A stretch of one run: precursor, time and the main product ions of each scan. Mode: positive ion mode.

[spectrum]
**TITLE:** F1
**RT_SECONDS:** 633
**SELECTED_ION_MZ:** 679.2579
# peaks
288.885 [52], 290.878 [54], 337.060 [46], 337.108 [495],
338.110 [131], 365.139 [999], 366.143 [328], 677.413 [86]

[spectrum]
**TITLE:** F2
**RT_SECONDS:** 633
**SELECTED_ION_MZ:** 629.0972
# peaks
232.120 [26], 268.875 [28], 286.887 [29], 317.171 [37],
438.298 [30], 445.282 [27], 447.295 [26], 505.341 [48],
563.387 [30], 621.419 [35], 622.427 [38], 629.097 [999]

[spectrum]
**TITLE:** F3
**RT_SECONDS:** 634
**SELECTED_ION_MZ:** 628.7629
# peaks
174.072 [26], 175.071 [16], 175.136 [30], 203.096 [17],
251.062 [16], 262.135 [19], 286.886 [26], 290.160 [16],
351.223 [15], 409.270 [18], 438.298 [23], 447.300 [37],
467.321 [18], 505.337 [28], 506.344 [17], 563.377 [20],
621.416 [23], 628.762 [999]

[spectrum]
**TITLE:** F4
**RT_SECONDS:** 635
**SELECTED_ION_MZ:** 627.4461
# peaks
155.081 [56], 174.073 [82], 203.096 [61], 204.095 [50],
232.119 [55], 331.212 [44], 380.249 [69], 447.296 [79],
496.329 [50], 505.338 [46], 513.265 [46], 542.024 [65],
563.382 [67], 623.970 [45], 624.038 [999], 624.396 [55],
625.037 [124], 625.388 [48]

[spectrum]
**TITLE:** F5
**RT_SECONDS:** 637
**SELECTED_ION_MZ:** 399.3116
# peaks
115.964 [104], 133.976 [72], 163.075 [51], 399.312 [999]

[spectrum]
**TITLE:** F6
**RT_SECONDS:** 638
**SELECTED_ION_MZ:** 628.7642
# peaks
117.093 [18], 175.071 [13], 203.093 [15], 232.120 [26],
247.048 [15], 380.250 [13], 389.256 [27], 409.266 [13],
438.293 [15], 447.300 [29], 467.307 [19], 467.822 [12],
496.331 [12], 505.334 [22], 525.355 [11], 563.387 [16],
621.422 [18], 628.765 [999]

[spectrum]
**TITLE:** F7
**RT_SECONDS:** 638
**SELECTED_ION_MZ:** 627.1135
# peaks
117.092 [122], 155.081 [76], 174.075 [114], 175.135 [76],
203.097 [138], 204.093 [78], 380.251 [89], 389.253 [76],
438.292 [96], 438.797 [70], 447.300 [104], 467.815 [90],
505.336 [82], 525.362 [78], 621.421 [102], 623.038 [107],
624.037 [999], 625.036 [148]

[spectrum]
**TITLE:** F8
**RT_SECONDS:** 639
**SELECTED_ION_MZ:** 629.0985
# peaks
117.089 [15], 175.068 [10], 203.095 [16], 371.243 [11],
380.248 [14], 389.260 [21], 400.265 [10], 409.264 [17],
438.294 [20], 438.793 [16], 447.297 [24], 496.331 [18],
505.341 [21], 525.354 [10], 563.383 [19], 621.418 [24],
622.431 [13], 629.098 [999]

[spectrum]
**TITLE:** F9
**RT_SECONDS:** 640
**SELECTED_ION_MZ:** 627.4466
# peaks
155.078 [133], 175.135 [186], 203.096 [246], 232.114 [195],
261.138 [136], 313.201 [120], 389.250 [212], 438.295 [173],
447.295 [236], 467.317 [122], 496.332 [142], 505.341 [265],
563.383 [156], 564.383 [124], 621.427 [155], 624.036 [999],
624.389 [145], 625.040 [151]

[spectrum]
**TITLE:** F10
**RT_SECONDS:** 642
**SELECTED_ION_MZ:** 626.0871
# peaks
389.250 [24], 478.994 [36], 540.007 [38], 541.013 [90],
559.024 [33], 622.033 [99], 623.035 [999], 623.384 [22],
624.039 [225]

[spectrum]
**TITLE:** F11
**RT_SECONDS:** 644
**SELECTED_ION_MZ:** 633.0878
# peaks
99.083 [75], 117.092 [70], 157.125 [63], 250.864 [57],
268.878 [81], 270.873 [60], 286.887 [90], 288.883 [183],
307.110 [71], 423.190 [49], 447.292 [84], 505.342 [54],
621.427 [78], 629.097 [149], 629.435 [615], 629.763 [999],
630.099 [455], 630.434 [87]

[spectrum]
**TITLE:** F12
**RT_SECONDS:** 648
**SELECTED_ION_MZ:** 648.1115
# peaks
233.179 [14], 337.108 [241], 338.109 [49], 351.223 [15],
371.235 [16], 389.263 [17], 409.777 [20], 438.795 [28],
447.297 [32], 467.312 [16], 483.223 [14], 505.337 [38],
524.338 [18], 525.351 [15], 554.378 [16], 563.375 [30],
621.420 [25], 648.110 [999]

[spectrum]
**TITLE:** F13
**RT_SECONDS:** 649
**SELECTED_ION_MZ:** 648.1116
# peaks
117.095 [22], 155.081 [17], 174.075 [17], 175.134 [18],
313.199 [14], 322.209 [17], 337.105 [192], 338.107 [31],
380.247 [21], 389.251 [18], 409.263 [24], 447.297 [33],
503.318 [16], 505.339 [26], 525.360 [14], 563.378 [26],
621.424 [26], 648.109 [999]

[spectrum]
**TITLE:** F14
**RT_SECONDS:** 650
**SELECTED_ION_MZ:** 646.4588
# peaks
99.081 [380], 157.104 [309], 174.075 [625], 186.127 [482],
232.119 [454], 313.200 [279], 337.108 [999], 380.249 [331],
389.253 [605], 409.265 [420], 409.773 [380], 438.292 [729],
438.795 [437], 447.295 [519], 467.309 [450], 505.339 [402],
563.380 [363], 621.428 [759]

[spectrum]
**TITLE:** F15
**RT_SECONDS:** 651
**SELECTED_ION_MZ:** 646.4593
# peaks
117.094 [590], 174.076 [608], 186.126 [427], 203.096 [615],
261.137 [430], 313.203 [509], 337.106 [942], 351.229 [434],
371.241 [405], 380.251 [603], 389.249 [687], 409.268 [590],
438.291 [877], 447.294 [601], 505.338 [999], 525.349 [597],
563.381 [644], 621.420 [886]

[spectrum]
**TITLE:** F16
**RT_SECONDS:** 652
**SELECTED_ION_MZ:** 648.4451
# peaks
117.094 [13], 261.134 [13], 337.109 [88], 351.226 [14],
380.250 [12], 389.251 [16], 409.270 [24], 409.775 [13],
438.289 [21], 438.794 [15], 447.297 [26], 467.316 [21],
467.811 [13], 505.334 [22], 563.375 [15], 583.398 [14],
621.429 [26], 648.444 [999]

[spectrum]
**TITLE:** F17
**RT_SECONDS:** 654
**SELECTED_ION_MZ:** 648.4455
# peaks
174.074 [13], 203.095 [18], 313.205 [14], 331.216 [13],
337.108 [89], 371.239 [14], 380.250 [21], 389.255 [21],
409.271 [25], 438.288 [18], 447.296 [44], 467.313 [26],
496.330 [13], 505.340 [22], 506.340 [13], 563.387 [19],
621.421 [29], 648.444 [999]

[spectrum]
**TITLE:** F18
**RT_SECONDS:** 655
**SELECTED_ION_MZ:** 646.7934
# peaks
117.093 [462], 155.080 [516], 203.097 [450], 232.115 [522],
313.200 [333], 337.110 [999], 351.226 [326], 380.248 [372],
389.252 [942], 409.276 [347], 409.772 [314], 438.292 [477],
438.796 [314], 447.297 [809], 467.315 [571], 505.341 [700],
563.381 [502], 621.423 [459]

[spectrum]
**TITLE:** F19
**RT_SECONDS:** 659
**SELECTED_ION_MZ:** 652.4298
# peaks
117.094 [37], 174.076 [59], 175.076 [39], 249.066 [43],
337.108 [999], 338.112 [135], 365.151 [44], 389.249 [35],
447.303 [60], 505.333 [44], 563.371 [42], 648.111 [51],
648.449 [161], 648.781 [888], 649.114 [971], 649.446 [493],
649.783 [159], 650.109 [50]

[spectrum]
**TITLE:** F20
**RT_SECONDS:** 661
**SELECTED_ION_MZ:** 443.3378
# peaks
441.327 [78], 443.337 [999]

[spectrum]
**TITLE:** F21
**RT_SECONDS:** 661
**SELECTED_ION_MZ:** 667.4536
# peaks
174.073 [27], 351.228 [35], 380.238 [34], 389.253 [28],
409.270 [30], 429.297 [33], 438.295 [48], 447.290 [35],
467.811 [44], 505.341 [42], 563.390 [30], 667.455 [999]

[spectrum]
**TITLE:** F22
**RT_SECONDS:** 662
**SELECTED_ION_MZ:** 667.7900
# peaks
115.073 [22], 174.076 [40], 175.134 [30], 320.180 [27],
371.232 [23], 380.249 [33], 409.275 [25], 409.770 [37],
438.293 [34], 447.298 [23], 467.309 [53], 496.329 [23],
503.320 [32], 505.333 [27], 554.375 [26], 563.383 [62],
621.421 [32], 667.791 [999]

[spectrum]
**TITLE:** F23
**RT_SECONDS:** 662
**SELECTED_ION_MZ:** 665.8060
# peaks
186.126 [302], 351.229 [285], 380.252 [665], 389.254 [348],
409.275 [440], 429.284 [317], 438.290 [999], 447.296 [587],
467.309 [387], 467.816 [278], 496.334 [447], 505.335 [591],
525.355 [306], 554.380 [352], 554.877 [331], 563.372 [658],
621.415 [573], 663.466 [408]

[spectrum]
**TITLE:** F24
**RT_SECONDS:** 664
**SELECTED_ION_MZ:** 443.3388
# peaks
315.103 [48], 389.167 [47], 399.239 [61], 441.319 [45],
443.338 [999]

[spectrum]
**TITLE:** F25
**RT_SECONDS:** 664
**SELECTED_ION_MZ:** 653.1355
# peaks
79.067 [34], 99.082 [69], 108.087 [87], 115.075 [74],
117.093 [93], 157.124 [96], 166.132 [54], 175.134 [103],
233.182 [83], 337.106 [999], 338.111 [179], 387.237 [33],
389.248 [61], 447.302 [112], 505.332 [86], 563.375 [50],
621.417 [54]

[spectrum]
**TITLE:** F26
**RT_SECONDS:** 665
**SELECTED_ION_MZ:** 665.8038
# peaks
117.092 [547], 157.105 [397], 174.072 [458], 175.133 [586],
380.250 [461], 389.254 [999], 409.276 [477], 438.790 [455],
447.294 [925], 467.315 [560], 467.818 [458], 496.333 [551],
496.838 [461], 505.338 [874], 525.346 [403], 563.378 [503],
621.419 [887], 622.424 [416]

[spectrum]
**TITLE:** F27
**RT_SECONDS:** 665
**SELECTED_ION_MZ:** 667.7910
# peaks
117.092 [15], 203.096 [14], 233.176 [15], 313.203 [18],
351.232 [15], 380.248 [26], 389.248 [20], 409.270 [16],
409.771 [23], 438.290 [28], 447.297 [35], 467.313 [33],
467.816 [23], 496.330 [39], 505.342 [27], 563.375 [29],
621.422 [37], 667.791 [999]

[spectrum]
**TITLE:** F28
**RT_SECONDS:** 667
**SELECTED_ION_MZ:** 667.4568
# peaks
115.078 [13], 117.092 [27], 175.136 [19], 186.126 [13],
313.200 [27], 351.229 [17], 380.253 [24], 389.254 [40],
409.266 [20], 438.292 [24], 447.296 [48], 467.313 [20],
496.336 [21], 505.339 [42], 525.356 [19], 563.380 [20],
621.424 [23], 667.456 [999]

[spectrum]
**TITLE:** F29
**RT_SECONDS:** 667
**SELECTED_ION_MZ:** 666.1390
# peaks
174.074 [506], 186.127 [662], 232.115 [500], 313.202 [491],
371.243 [596], 389.254 [999], 409.268 [589], 438.293 [825],
447.299 [955], 467.316 [631], 467.811 [541], 496.333 [577],
496.833 [594], 505.338 [834], 525.361 [545], 525.853 [537],
563.382 [926], 621.419 [706]

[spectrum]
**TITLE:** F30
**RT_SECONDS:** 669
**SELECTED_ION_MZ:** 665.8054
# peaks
117.094 [454], 175.135 [494], 313.200 [446], 351.228 [427],
380.249 [931], 389.253 [597], 409.270 [778], 438.288 [869],
438.793 [492], 447.299 [999], 467.310 [862], 467.813 [460],
496.333 [600], 496.841 [553], 505.333 [912], 525.857 [477],
563.381 [613], 621.419 [610]

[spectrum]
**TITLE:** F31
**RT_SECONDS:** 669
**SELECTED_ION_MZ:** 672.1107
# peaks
174.075 [56], 203.094 [63], 209.032 [41], 232.114 [41],
247.049 [56], 249.064 [39], 268.878 [64], 286.885 [117],
365.127 [40], 447.297 [46], 621.429 [44], 667.789 [60],
668.126 [148], 668.460 [999], 668.794 [559], 669.135 [286],
669.434 [110], 669.936 [69]

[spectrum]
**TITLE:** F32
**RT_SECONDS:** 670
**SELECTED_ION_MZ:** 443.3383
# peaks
149.063 [48], 335.815 [50], 399.233 [43], 441.319 [59],
443.336 [999]

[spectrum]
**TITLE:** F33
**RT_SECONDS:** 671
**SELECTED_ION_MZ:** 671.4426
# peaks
563.376 [20], 667.450 [52], 667.791 [771], 668.125 [999],
668.458 [562], 668.791 [203], 669.131 [79], 669.444 [26]

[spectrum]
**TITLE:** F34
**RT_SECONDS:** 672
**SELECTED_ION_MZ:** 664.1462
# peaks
117.091 [461], 203.097 [436], 331.217 [461], 380.251 [932],
380.747 [463], 389.252 [599], 409.269 [789], 409.772 [523],
438.292 [945], 438.794 [490], 447.298 [999], 467.311 [861],
467.814 [559], 496.331 [860], 496.834 [486], 525.352 [599],
563.380 [531], 621.419 [723]

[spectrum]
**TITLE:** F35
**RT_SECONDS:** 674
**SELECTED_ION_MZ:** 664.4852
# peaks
117.093 [642], 175.136 [482], 313.201 [355], 331.208 [298],
371.249 [284], 380.249 [494], 389.254 [484], 409.271 [533],
438.289 [542], 438.790 [361], 447.295 [999], 467.312 [775],
467.819 [472], 496.331 [545], 505.339 [511], 525.352 [309],
563.379 [508], 621.422 [546]

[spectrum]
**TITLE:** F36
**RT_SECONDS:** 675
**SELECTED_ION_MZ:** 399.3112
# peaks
117.963 [73], 247.941 [44], 324.656 [49], 352.681 [234],
353.177 [48], 353.679 [54], 397.294 [58], 399.311 [999]

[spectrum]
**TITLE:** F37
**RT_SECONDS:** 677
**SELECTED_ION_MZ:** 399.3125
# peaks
264.105 [49], 352.686 [232], 353.184 [65], 399.310 [999]

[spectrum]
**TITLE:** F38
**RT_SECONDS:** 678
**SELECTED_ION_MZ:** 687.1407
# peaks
174.062 [37], 232.114 [37], 380.256 [48], 389.251 [36],
409.775 [35], 438.291 [76], 467.315 [94], 496.825 [47],
621.432 [46], 679.466 [41], 680.466 [40], 685.435 [34],
687.137 [999]

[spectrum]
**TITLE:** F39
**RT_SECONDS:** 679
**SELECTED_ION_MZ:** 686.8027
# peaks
117.093 [35], 337.112 [32], 380.247 [35], 389.251 [45],
409.267 [48], 438.288 [32], 438.796 [42], 447.300 [29],
467.319 [39], 496.329 [31], 505.334 [55], 525.353 [34],
525.856 [29], 554.383 [30], 583.405 [30], 621.432 [36],
679.460 [48], 686.802 [999]

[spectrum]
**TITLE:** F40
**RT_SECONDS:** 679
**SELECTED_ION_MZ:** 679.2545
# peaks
117.092 [67], 337.107 [446], 338.111 [162], 365.138 [999],
366.143 [234], 380.247 [68], 387.237 [51], 389.251 [74],
409.270 [82], 409.768 [62], 438.287 [107], 447.299 [51],
466.302 [51], 467.313 [86], 467.802 [51], 676.785 [105],
677.123 [140], 677.458 [164]

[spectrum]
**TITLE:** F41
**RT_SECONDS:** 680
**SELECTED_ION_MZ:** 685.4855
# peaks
175.136 [456], 215.149 [440], 337.107 [791], 371.247 [409],
389.252 [381], 409.273 [959], 409.771 [716], 437.285 [413],
438.285 [747], 447.295 [692], 467.312 [999], 467.802 [448],
505.334 [484], 525.341 [724], 525.861 [488], 621.420 [610],
677.451 [405], 679.456 [909]

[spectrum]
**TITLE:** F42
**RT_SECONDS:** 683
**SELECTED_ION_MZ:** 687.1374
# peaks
117.092 [22], 186.128 [20], 313.201 [21], 337.102 [16],
351.228 [20], 380.249 [24], 389.252 [32], 409.267 [37],
438.290 [34], 447.291 [25], 467.312 [38], 496.327 [18],
505.339 [26], 525.356 [30], 563.374 [19], 621.427 [27],
679.464 [26], 687.138 [999]

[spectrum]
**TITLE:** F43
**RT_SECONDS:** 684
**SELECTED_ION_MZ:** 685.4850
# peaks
117.094 [571], 186.127 [715], 380.247 [664], 389.250 [508],
409.269 [688], 409.769 [597], 438.292 [942], 447.296 [835],
467.310 [542], 467.806 [447], 496.331 [861], 505.339 [934],
525.358 [437], 525.850 [386], 554.368 [487], 563.383 [747],
621.419 [593], 679.460 [999]

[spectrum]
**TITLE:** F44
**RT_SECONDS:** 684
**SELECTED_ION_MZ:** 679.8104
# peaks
117.092 [133], 337.108 [484], 338.110 [101], 365.138 [999],
366.140 [218], 380.246 [187], 380.750 [135], 389.250 [168],
409.265 [180], 438.290 [204], 447.296 [271], 467.309 [216],
467.810 [118], 496.333 [153], 505.343 [160], 563.378 [102],
621.423 [137], 677.409 [108]

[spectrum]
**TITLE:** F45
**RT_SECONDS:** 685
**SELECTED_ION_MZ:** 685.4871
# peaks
117.094 [468], 186.124 [369], 380.246 [520], 380.753 [380],
389.258 [633], 409.273 [833], 409.771 [346], 438.290 [934],
438.792 [480], 447.292 [978], 467.313 [895], 467.813 [403],
496.331 [674], 505.338 [909], 525.854 [374], 563.380 [671],
621.424 [914], 679.463 [999]

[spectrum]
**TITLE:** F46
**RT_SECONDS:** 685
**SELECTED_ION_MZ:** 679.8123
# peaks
117.093 [156], 337.107 [448], 351.229 [112], 365.138 [999],
366.138 [206], 380.246 [186], 380.752 [113], 389.253 [160],
409.270 [255], 409.772 [131], 438.293 [241], 447.296 [306],
467.310 [248], 496.330 [163], 505.334 [128], 525.353 [181],
525.855 [111], 621.423 [135]

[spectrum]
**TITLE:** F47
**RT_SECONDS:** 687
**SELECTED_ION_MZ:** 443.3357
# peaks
315.101 [49], 352.677 [58], 399.239 [96], 443.337 [999]

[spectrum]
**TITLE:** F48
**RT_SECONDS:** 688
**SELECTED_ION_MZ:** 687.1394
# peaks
117.092 [15], 371.246 [15], 380.249 [18], 389.251 [25],
409.269 [34], 438.289 [39], 438.791 [19], 447.296 [25],
467.312 [22], 467.814 [14], 496.333 [27], 505.338 [20],
525.354 [14], 563.378 [23], 621.421 [29], 679.461 [36],
680.469 [13], 687.138 [999]

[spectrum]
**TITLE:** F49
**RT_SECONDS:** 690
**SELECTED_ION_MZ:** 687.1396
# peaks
175.135 [18], 313.201 [19], 380.250 [34], 389.254 [25],
409.268 [26], 409.770 [18], 438.290 [56], 438.796 [20],
447.295 [45], 467.311 [35], 467.815 [25], 496.330 [23],
505.339 [29], 525.351 [20], 563.382 [27], 621.420 [43],
679.461 [32], 687.138 [999]

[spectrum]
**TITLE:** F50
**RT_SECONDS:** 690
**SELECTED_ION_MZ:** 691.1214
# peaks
174.071 [38], 249.043 [21], 262.137 [21], 365.143 [23],
505.333 [32], 597.319 [25], 621.422 [42], 679.465 [31],
686.810 [33], 687.141 [165], 687.473 [999], 687.806 [881],
688.141 [433], 688.479 [175], 688.808 [41]

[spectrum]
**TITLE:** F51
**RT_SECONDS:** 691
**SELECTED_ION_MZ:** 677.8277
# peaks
117.093 [131], 337.107 [495], 365.139 [999], 366.142 [267],
371.246 [125], 380.251 [272], 380.747 [124], 389.248 [145],
409.267 [406], 438.288 [359], 438.792 [161], 447.293 [170],
467.312 [256], 467.815 [178], 496.329 [201], 505.339 [191],
525.356 [203], 621.420 [122]

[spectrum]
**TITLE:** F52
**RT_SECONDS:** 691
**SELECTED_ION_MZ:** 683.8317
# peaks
117.093 [474], 186.125 [388], 313.201 [508], 380.246 [427],
389.252 [460], 409.267 [702], 409.768 [412], 438.290 [999],
438.794 [630], 447.294 [708], 467.312 [923], 467.815 [660],
496.336 [573], 505.340 [651], 525.350 [697], 563.378 [571],
621.422 [671], 679.466 [770]

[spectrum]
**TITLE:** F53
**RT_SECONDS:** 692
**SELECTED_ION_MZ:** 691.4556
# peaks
155.082 [24], 251.061 [26], 365.149 [37], 447.299 [32],
563.374 [58], 621.416 [30], 679.461 [50], 687.138 [57],
687.473 [167], 687.720 [32], 687.805 [999], 688.141 [550],
688.470 [131], 688.810 [34], 691.446 [31]

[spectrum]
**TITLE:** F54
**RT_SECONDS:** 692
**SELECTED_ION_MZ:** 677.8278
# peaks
157.106 [105], 313.197 [103], 337.106 [412], 338.111 [91],
365.139 [999], 366.142 [172], 380.248 [196], 389.254 [128],
409.266 [340], 409.770 [115], 438.289 [302], 438.789 [105],
447.295 [170], 467.311 [306], 467.816 [121], 496.334 [256],
505.336 [121], 525.351 [132]

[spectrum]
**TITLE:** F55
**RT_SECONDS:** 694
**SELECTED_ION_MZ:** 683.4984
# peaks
117.090 [660], 233.179 [488], 365.137 [817], 366.144 [771],
380.251 [559], 389.254 [811], 409.268 [801], 438.290 [898],
438.791 [690], 447.296 [888], 467.309 [999], 467.811 [825],
496.329 [579], 496.835 [526], 505.335 [636], 554.375 [634],
621.421 [846], 679.465 [638]

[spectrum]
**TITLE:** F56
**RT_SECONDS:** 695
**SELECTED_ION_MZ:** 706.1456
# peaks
365.139 [987], 366.141 [135], 380.248 [57], 400.261 [43],
438.295 [58], 447.297 [53], 496.326 [37], 525.852 [39],
563.382 [47], 679.453 [39], 706.149 [999]

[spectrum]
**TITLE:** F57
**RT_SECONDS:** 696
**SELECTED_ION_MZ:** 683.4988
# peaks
117.092 [333], 313.196 [357], 351.231 [410], 365.136 [551],
366.143 [524], 380.243 [501], 389.252 [332], 409.271 [654],
438.288 [599], 438.787 [348], 447.295 [999], 467.312 [501],
467.813 [391], 468.312 [357], 496.332 [304], 505.335 [495],
621.419 [353], 679.459 [651]

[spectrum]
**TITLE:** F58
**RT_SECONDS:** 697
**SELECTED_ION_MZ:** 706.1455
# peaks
175.136 [33], 203.095 [31], 331.210 [34], 365.137 [588],
366.144 [177], 380.251 [65], 389.247 [32], 409.274 [60],
447.297 [45], 467.309 [39], 467.817 [28], 496.324 [36],
505.333 [30], 516.347 [40], 525.351 [42], 525.867 [38],
621.415 [45], 706.148 [999]

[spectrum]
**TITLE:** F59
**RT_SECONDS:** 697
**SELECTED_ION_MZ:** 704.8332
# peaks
365.136 [999], 366.138 [243], 380.251 [129], 409.272 [138],
438.795 [111], 447.290 [95], 496.335 [105], 496.826 [77],
554.374 [120], 563.380 [96], 621.420 [86], 622.423 [66],
679.465 [134]

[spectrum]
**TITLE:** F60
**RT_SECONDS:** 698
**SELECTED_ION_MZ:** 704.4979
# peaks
175.136 [84], 186.124 [112], 365.071 [67], 365.138 [999],
366.141 [133], 380.252 [100], 389.254 [135], 409.267 [125],
438.291 [168], 447.297 [111], 467.316 [73], 467.809 [81],
496.331 [220], 505.334 [147], 525.362 [101], 554.377 [63],
563.377 [94], 679.464 [73]

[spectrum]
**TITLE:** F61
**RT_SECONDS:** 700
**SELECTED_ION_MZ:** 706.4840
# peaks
99.080 [21], 365.137 [191], 366.144 [50], 380.252 [25],
389.252 [22], 409.273 [24], 409.769 [24], 438.288 [19],
447.297 [40], 467.315 [26], 496.330 [22], 496.831 [18],
503.320 [18], 563.383 [36], 621.421 [24], 622.423 [18],
679.468 [30], 706.485 [999]

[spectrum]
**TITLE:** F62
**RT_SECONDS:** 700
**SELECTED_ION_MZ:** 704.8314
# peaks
365.138 [999], 366.145 [182], 389.252 [129], 409.271 [160],
438.284 [174], 438.790 [136], 447.289 [148], 448.300 [120],
467.312 [163], 467.811 [128], 496.330 [133], 505.336 [173],
525.356 [119], 525.850 [152], 563.381 [117], 621.422 [136],
679.462 [179], 680.471 [114]

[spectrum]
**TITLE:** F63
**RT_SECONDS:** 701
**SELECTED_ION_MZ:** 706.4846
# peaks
186.125 [32], 365.136 [180], 366.142 [45], 380.247 [24],
389.252 [28], 409.262 [37], 409.772 [29], 438.291 [29],
438.794 [26], 447.295 [37], 467.306 [36], 496.330 [25],
496.830 [27], 505.337 [36], 563.379 [26], 621.423 [28],
679.462 [33], 706.485 [999]

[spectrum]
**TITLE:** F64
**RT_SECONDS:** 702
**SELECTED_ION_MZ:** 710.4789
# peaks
115.077 [28], 174.072 [23], 290.162 [25], 347.142 [23],
365.137 [520], 366.141 [134], 367.142 [44], 481.225 [21],
706.488 [175], 706.817 [999], 707.153 [769], 707.487 [345],
707.816 [164], 708.146 [63], 708.489 [26]

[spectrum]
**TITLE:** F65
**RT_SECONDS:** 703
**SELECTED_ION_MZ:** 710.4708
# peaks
365.139 [322], 366.141 [121], 367.149 [25], 706.485 [195],
706.721 [25], 706.818 [999], 706.963 [27], 707.154 [515],
707.489 [278], 707.829 [95], 708.152 [51]

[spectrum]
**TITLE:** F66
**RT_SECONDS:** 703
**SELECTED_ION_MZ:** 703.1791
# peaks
117.091 [252], 365.138 [999], 380.252 [425], 389.254 [489],
409.269 [407], 409.772 [245], 438.291 [331], 447.295 [379],
467.309 [635], 467.812 [243], 496.331 [543], 505.332 [391],
525.351 [344], 525.857 [231], 554.381 [260], 563.382 [409],
621.420 [412], 679.459 [443]

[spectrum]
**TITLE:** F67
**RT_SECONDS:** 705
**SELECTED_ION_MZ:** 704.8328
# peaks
117.092 [216], 186.128 [191], 365.138 [999], 380.247 [191],
389.255 [280], 409.272 [362], 438.292 [467], 438.794 [232],
447.296 [476], 467.314 [471], 467.812 [191], 496.329 [251],
496.834 [192], 505.338 [249], 525.853 [174], 563.381 [194],
621.426 [208], 679.461 [290]

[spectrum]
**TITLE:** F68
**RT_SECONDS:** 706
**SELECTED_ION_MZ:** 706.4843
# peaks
365.138 [71], 366.143 [21], 380.247 [17], 389.255 [21],
409.270 [41], 409.774 [20], 438.291 [32], 438.793 [26],
447.295 [29], 467.312 [33], 467.811 [16], 496.331 [24],
505.336 [21], 525.355 [22], 563.375 [26], 621.422 [17],
679.462 [31], 706.485 [999]

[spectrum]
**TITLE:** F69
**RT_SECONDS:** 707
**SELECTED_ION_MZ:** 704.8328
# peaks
117.093 [223], 365.138 [999], 380.252 [313], 389.253 [262],
409.264 [344], 409.771 [244], 438.290 [399], 438.789 [212],
447.295 [323], 467.314 [266], 467.813 [237], 496.334 [251],
505.340 [319], 525.358 [230], 525.851 [199], 563.378 [220],
621.420 [279], 679.464 [353]

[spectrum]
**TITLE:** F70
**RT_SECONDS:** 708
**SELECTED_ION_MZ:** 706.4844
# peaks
186.126 [18], 365.139 [79], 366.142 [16], 380.247 [29],
389.251 [25], 409.268 [23], 438.290 [24], 438.793 [24],
447.294 [29], 467.313 [37], 496.334 [29], 496.831 [20],
505.340 [20], 525.350 [29], 563.379 [18], 621.419 [29],
679.466 [23], 706.485 [999]

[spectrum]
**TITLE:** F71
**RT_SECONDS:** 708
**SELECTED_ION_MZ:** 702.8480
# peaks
186.124 [414], 351.225 [516], 365.138 [895], 380.249 [743],
389.252 [589], 409.268 [992], 409.774 [526], 438.290 [913],
438.792 [606], 447.298 [999], 467.310 [893], 467.809 [453],
496.331 [657], 505.336 [444], 525.353 [533], 525.851 [426],
563.380 [455], 679.464 [489]

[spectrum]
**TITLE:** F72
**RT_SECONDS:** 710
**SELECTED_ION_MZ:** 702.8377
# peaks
365.140 [978], 380.248 [759], 389.251 [680], 409.270 [903],
409.772 [430], 438.290 [999], 438.789 [808], 447.293 [684],
467.313 [841], 467.814 [648], 496.330 [778], 496.831 [474],
505.336 [513], 525.350 [624], 525.856 [446], 554.370 [526],
621.419 [671], 679.467 [641]

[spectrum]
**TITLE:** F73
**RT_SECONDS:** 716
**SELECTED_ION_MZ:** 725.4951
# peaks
409.270 [53], 409.763 [38], 438.291 [48], 447.290 [57],
496.328 [64], 725.494 [999]

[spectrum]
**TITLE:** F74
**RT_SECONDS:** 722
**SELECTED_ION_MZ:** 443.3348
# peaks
333.115 [45], 345.181 [58], 399.245 [126], 441.319 [129],
443.336 [999]

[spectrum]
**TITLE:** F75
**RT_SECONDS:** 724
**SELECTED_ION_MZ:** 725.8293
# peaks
157.107 [16], 175.137 [23], 228.817 [17], 232.114 [15],
380.746 [19], 438.789 [23], 447.292 [23], 467.303 [22],
679.474 [17], 725.830 [999]

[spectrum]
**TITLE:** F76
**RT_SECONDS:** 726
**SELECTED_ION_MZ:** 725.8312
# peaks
99.083 [10], 190.900 [10], 215.143 [10], 380.245 [16],
387.235 [9], 409.268 [13], 409.765 [11], 438.289 [10],
439.290 [11], 447.286 [15], 467.312 [14], 496.327 [11],
497.333 [9], 505.328 [9], 554.374 [13], 621.425 [15],
709.771 [9], 725.829 [999]

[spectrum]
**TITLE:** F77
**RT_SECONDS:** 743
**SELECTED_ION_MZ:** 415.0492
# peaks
105.035 [346], 106.039 [21], 149.061 [999], 150.065 [155],
150.985 [121], 168.997 [64], 177.001 [43], 194.977 [30],
195.012 [72], 212.986 [168], 213.987 [21], 220.990 [33],
230.997 [58], 239.000 [252], 257.014 [36], 265.017 [66],
283.027 [321], 284.029 [34]

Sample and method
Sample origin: Homo sapiens
Instrument: maXis
Preparation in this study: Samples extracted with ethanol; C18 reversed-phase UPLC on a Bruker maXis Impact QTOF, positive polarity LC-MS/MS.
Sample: material: skin swab; method: C18 RP-UPLC maXis Impact positive mode; clinical group: healthy late preterm infant
